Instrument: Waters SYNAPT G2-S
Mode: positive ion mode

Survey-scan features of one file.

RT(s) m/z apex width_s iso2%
424 558.2946 2.8e3 21 -
424 562.3266 2.7e3 16 -
424 381.2513 2.7e3 16 -
424 308.2183 2.6e3 21 -
424 463.2438 2.6e3 16 -
424 471.1981 2.2e3 16 -
424 117.1031 2.1e3 12 -
424 823.3426 2.1e3 16 -
424 844.5234 2.0e3 16 -
424 112.1128 2.0e3 25 -
424 122.0719 1.7e3 16 -
424 209.0901 1.7e3 16 -
424 252.1712 1.1e3 26 -
428 249.1346 8.5e3 21 -
428 260.0530 7.8e3 16 -
428 155.0821 7.2e3 12 -
428 548.3353 6.4e3 26 -
428 675.3506 4.0e3 30 -
428 144.0662 4.0e3 12 -
428 560.3415 3.1e3 21 -
428 126.0558 2.8e3 12 -
428 463.1948 2.6e3 16 -
428 468.2490 2.6e3 21 -
428 186.0769 2.3e3 12 -
428 219.1244 2.1e3 16 -
428 487.3128 1.9e3 21 -
428 178.1440 1.8e3 51 -
428 322.2130 1.7e3 17 -
428 560.3109 1.6e3 21 -
428 129.1395 1.5e3 30 -
428 168.0671 1.5e3 12 -
428 409.1837 1.4e3 43 -
428 162.1134 1.1e3 25 -
428 194.1546 1.1e3 71 -
428 225.1625 9.6e2 50 -
433 413.2654 7.2e3 14 -
433 343.1646 5.7e3 17 -
433 429.2392 5.6e3 26 -
433 344.1718 5.0e3 17 -
433 305.3032 4.8e3 207 -
433 566.1653 4.6e3 17 -
433 125.0717 4.5e3 17 -
433 629.2720 4.0e3 21 -
433 567.1607 3.6e3 22 -
433 301.2167 3.1e3 25 -
433 468.2812 2.9e3 14 -
433 633.2950 2.1e3 21 -
433 165.0665 2.0e3 22 -
433 835.2358 1.9e3 89 -
433 568.3412 1.4e3 30 -
433 213.1246 1.3e3 21 -
433 204.1121 1.2e3 21 -
433 169.1341 8.8e2 30 -
437 350.2189 4.9e3 12 -
437 189.1348 3.4e3 37 -
437 289.1060 3.1e3 17 -
437 136.0763 2.2e3 45 -
437 365.1574 1.0e3 84 -
437 176.0659 9.2e2 26 -
442 223.1082 4.8e3 13 -
442 299.1374 3.5e3 13 -
442 375.1042 1.1e3 21 -
442 269.1618 1.1e3 29 -
442 497.2345 6.4e2 26 -
442 761.3883 6.1e2 37 -
445 132.1025 6.7e3 33 -
445 247.1696 1.1e3 37 -
445 105.0703 5.6e2 21 -
450 153.0664 4.2e3 29 -
450 221.1539 1.2e3 16 -
450 700.3342 7.6e2 29 -
450 631.2595 6.6e2 24 -
450 189.1651 5.9e2 24 -
454 278.0649 5.7e3 16 -
454 240.1088 5.1e3 12 -
454 171.0771 3.2e3 26 -
454 238.0934 3.0e3 12 -
454 181.0984 2.5e3 43 -
454 339.2675 2.4e3 21 -
454 610.1815 1.6e3 84 -
454 135.1184 1.3e3 33 -
454 520.2629 1.2e3 45 -
454 188.0057 1.1e3 20 -
454 150.0579 9.5e2 24 -
454 665.3514 7.3e2 16 -
454 215.1791 7.2e2 24 -
454 179.0835 5.3e2 29 -
454 131.0863 4.9e2 25 -
454 448.2521 4.6e2 20 -
457 412.2837 5.8e3 24 -
457 603.2407 1.4e3 24 -
457 644.3484 6.6e2 25 -
457 233.1535 6.3e2 29 -
457 229.1587 6.2e2 24 -
457 303.2319 6.2e2 20 -
457 551.6319 5.8e2 37 -
457 489.3206 5.4e2 20 -
462 464.2825 4.6e3 46 -
466 482.2761 2.4e3 62 -
466 574.3506 9.3e2 21 -
